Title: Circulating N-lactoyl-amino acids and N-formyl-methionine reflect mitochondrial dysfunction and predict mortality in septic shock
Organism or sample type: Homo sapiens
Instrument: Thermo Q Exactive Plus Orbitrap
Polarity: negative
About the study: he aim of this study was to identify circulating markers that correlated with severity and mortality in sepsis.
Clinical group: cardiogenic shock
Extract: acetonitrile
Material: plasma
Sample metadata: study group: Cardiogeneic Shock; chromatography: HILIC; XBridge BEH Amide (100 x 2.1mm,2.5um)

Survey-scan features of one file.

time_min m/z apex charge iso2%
3.60 434.866 9.9e3 - -
3.60 466.871 9.7e3 - -
3.60 269.213 8.3e3 - -
3.62 166.957 1.5e4 - -
3.62 84.021 1.2e4 - -
3.62 222.943 1.1e4 - -
3.62 111.031 8.8e3 - -
3.64 132.030 1.1e4 - -
3.64 109.030 9.1e3 - -
3.66 163.051 9.3e3 - -
3.68 173.057 1.1e4 - -
3.68 83.962 9.0e3 - -
3.68 412.902 7.9e3 - -
3.71 241.120 1.3e4 - -
3.71 244.963 9.1e3 - -
3.73 416.900 2.0e4 - -
3.73 240.965 1.4e4 - -
3.73 400.868 1.2e4 - -
3.73 163.994 1.1e4 - -
3.77 450.898 1.6e4 - -
3.77 351.962 1.5e4 - -
3.77 137.987 1.4e4 - -
3.77 498.903 1.4e4 - -
3.77 108.046 1.1e4 - -
3.77 392.025 7.7e3 - -
3.79 265.148 1.3e4 - -
3.79 157.006 1.0e4 - -
3.79 156.921 9.3e3 - -
3.79 316.045 8.4e3 - -
3.82 331.959 2.0e4 - -
3.82 205.974 1.8e4 - -
3.82 339.200 1.3e4 - -
3.82 388.940 1.3e4 - -
3.82 508.939 1.1e4 - -
3.82 164.047 1.1e4 - -
3.82 105.047 9.4e3 - -
3.82 185.082 9.0e3 - -
3.84 180.042 1.1e4 - -
3.84 322.911 9.7e3 - -
3.84 482.871 9.6e3 - -
3.93 150.056 1.2e4 - -
3.95 474.884 1.9e4 - -
3.95 492.908 1.4e4 - -
3.95 161.036 1.1e4 - -
3.97 268.131 1.8e4 - -
3.97 121.014 7.7e3 - -
3.99 135.895 1.2e4 - -
3.99 245.997 8.3e3 - -
4.01 198.976 2.2e4 - -
4.01 330.990 1.1e4 - -
4.01 172.062 1.0e4 - -
4.04 468.946 1.9e4 - -
4.04 244.932 1.1e4 - -
4.04 295.086 1.1e4 - -
4.06 322.968 1.9e4 - -
4.06 141.025 1.7e4 - -
4.06 183.984 1.4e4 - -
4.06 402.917 1.4e4 - -
4.06 269.213 1.0e4 - -
4.06 170.046 8.5e3 - -
4.08 442.910 1.2e4 - -
4.08 384.894 1.1e4 - -
4.08 206.005 1.1e4 - -
4.08 253.218 1.1e4 - -
4.08 140.986 8.7e3 - -
4.08 105.019 8.7e3 - -
4.10 336.945 1.4e4 - -
4.10 95.014 1.3e4 - -
4.12 371.952 9.3e3 - -
4.15 550.950 9.4e3 - -
4.17 156.921 1.1e4 - -
4.17 167.046 1.0e4 - -
4.19 402.974 1.8e4 - -
4.19 413.962 1.2e4 - -
4.19 190.073 9.8e3 - -
4.21 111.031 7.7e3 - -
4.23 124.004 1.8e4 - -
4.23 125.005 1.7e4 - -
4.23 177.041 9.5e3 - -
4.23 164.047 9.0e3 - -
4.26 162.020 1.1e4 - -
4.26 302.890 9.8e3 - -
4.26 137.072 9.3e3 - -
4.28 508.939 1.3e4 - -
4.30 163.025 1.8e4 - -
4.30 339.200 1.4e4 - -
4.30 164.035 1.1e4 - -
4.30 154.015 1.1e4 - -
4.32 157.006 1.4e4 - -
4.32 241.120 1.1e4 - -
4.32 269.249 1.0e4 - -
4.32 118.051 8.3e3 - -
4.34 144.045 1.4e4 - -
4.34 82.954 1.3e4 - -
4.34 103.022 1.1e4 - -
4.34 435.952 1.1e4 - -
4.34 141.026 1.1e4 - -
4.34 374.006 1.0e4 - -
4.34 163.040 9.7e3 - -
4.34 141.056 9.5e3 - -
4.37 222.943 1.2e4 - -
4.37 145.087 1.1e4 - -
4.37 393.972 1.1e4 - -
4.37 109.986 1.1e4 - -
4.37 143.035 1.1e4 - -
4.39 492.908 1.0e4 - -
4.39 244.962 9.3e3 - -
4.39 118.033 8.5e3 - -
4.41 328.001 1.8e4 - -
4.41 213.186 9.1e3 - -
4.45 108.046 1.2e4 - -
4.45 96.021 1.2e4 - -
4.48 269.212 1.4e4 - -
4.48 136.999 1.3e4 - -
4.48 96.029 1.2e4 - -
4.50 556.887 1.7e4 - -
4.50 580.906 1.1e4 - -
4.50 82.004 9.7e3 - -
4.50 139.999 9.5e3 - -
4.50 374.006 9.3e3 - -
4.52 265.148 1.0e4 - -
4.52 162.056 8.8e3 - -
4.54 216.013 1.3e4 - -
4.54 150.056 1.2e4 - -
4.54 144.030 1.1e4 - -
4.54 185.082 9.5e3 - -
4.56 339.200 1.3e4 - -
4.56 187.061 1.3e4 - -
4.59 120.017 1.2e4 - -
4.59 94.972 1.0e4 - -
4.59 704.919 8.1e3 - -
4.63 145.971 2.0e4 - -
4.63 127.997 1.4e4 - -
4.63 148.970 1.4e4 - -
4.63 289.949 8.4e3 - -
4.63 244.962 8.3e3 - -
4.65 110.000 1.1e4 - -
4.67 288.008 1.2e4 - -
4.67 155.071 1.0e4 - -
4.67 390.001 9.7e3 - -
4.70 314.969 1.1e4 - -
4.70 138.056 1.0e4 - -
4.72 115.023 1.1e4 - -
4.72 156.921 9.3e3 - -
4.72 209.004 8.6e3 - -
4.74 278.929 1.2e4 - -
4.74 118.033 1.1e4 - -
4.74 272.064 1.0e4 - -
4.74 154.015 9.5e3 - -
4.74 384.894 8.2e3 - -
4.76 339.200 1.0e4 - -
4.76 222.943 9.6e3 - -
4.81 318.922 1.3e4 - -
4.81 482.928 1.2e4 - -
4.83 236.971 1.7e4 - -
4.83 572.918 1.6e4 - -
4.83 162.940 1.4e4 - -
4.83 291.008 1.1e4 - -
4.83 524.938 9.8e3 - -
4.83 388.940 9.4e3 - -
4.85 614.929 2.0e4 - -
4.85 238.994 1.7e4 - -
4.85 347.990 1.5e4 - -
4.85 493.994 1.4e4 - -
4.85 282.976 1.4e4 - -
4.85 654.921 1.3e4 - -
4.85 170.046 1.2e4 - -
4.85 442.935 1.2e4 - -
4.85 704.919 1.2e4 - -
4.85 213.186 1.1e4 - -
4.85 307.998 9.4e3 - -
4.87 638.947 1.6e4 - -
4.87 159.965 1.2e4 - -
4.87 400.925 9.5e3 - -
4.90 174.993 1.7e4 - -
4.90 117.030 9.7e3 - -
4.90 206.005 9.5e3 - -
4.92 162.020 1.0e4 - -
4.94 630.960 1.6e4 - -
4.94 413.962 1.1e4 - -
4.94 136.999 1.1e4 - -
4.94 190.073 9.2e3 - -
4.98 166.015 1.3e4 - -
4.98 115.023 1.1e4 - -
4.98 143.916 1.0e4 - -
4.98 139.999 8.8e3 - -
4.98 364.979 8.1e3 - -
5.01 320.997 2.2e4 - -
5.01 696.989 1.2e4 - -
5.01 550.950 1.2e4 - -
5.01 159.103 1.2e4 - -
5.01 672.971 1.1e4 - -
5.01 390.001 1.1e4 - -
5.03 680.958 2.2e4 - -
5.03 656.997 2.1e4 - -
5.03 524.938 1.4e4 - -
5.03 264.953 1.3e4 - -
5.03 485.003 1.3e4 - -
5.03 638.890 1.2e4 - -
5.03 96.021 1.1e4 - -
